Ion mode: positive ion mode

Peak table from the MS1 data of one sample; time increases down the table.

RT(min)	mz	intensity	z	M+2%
45.92	727.4	2.2e5	-	-
45.92	541.7	2.1e5	-	-
45.92	420.1	2.0e5	-	-
45.92	638.1	1.9e5	-	-
45.92	573.3	1.9e5	-	-
45.92	504.1	1.9e5	-	-
45.92	794.4	1.8e5	-	-
45.97	505.4	3.1e5	-	-
45.97	600.9	2.6e5	-	-
45.97	736.6	2.4e5	-	-
45.97	592.4	2.3e5	-	-
45.97	720.7	2.1e5	-	-
45.97	646.8	2.1e5	-	-
45.97	517.1	2.0e5	-	-
45.97	554.3	2.0e5	-	-
45.97	428.2	1.9e5	-	-
46.02	468.3	3.4e5	-	-
46.02	518.7	2.7e5	-	-
46.02	691.6	2.5e5	-	-
46.02	587.4	2.3e5	-	-
46.02	717.2	2.2e5	-	-
46.02	722.3	2.1e5	-	-
46.02	584.0	2.1e5	-	-
46.02	604.1	2.0e5	-	-
46.02	597.6	2.0e5	-	-
46.02	664.8	2.0e5	-	-
46.02	599.5	1.9e5	-	-
46.06	519.2	2.9e5	-	-
46.06	557.8	2.2e5	-	-
46.06	617.8	2.2e5	-	-
46.06	629.4	2.1e5	-	-
46.06	840.9	2.0e5	-	-
46.06	605.0	2.0e5	-	-
46.06	615.1	1.9e5	-	-
46.10	529.0	2.8e5	-	-
46.10	723.4	2.8e5	-	-
46.10	473.9	2.6e5	-	-
46.10	735.4	2.5e5	-	-
46.10	483.9	2.3e5	-	-
46.10	485.7	2.3e5	-	-
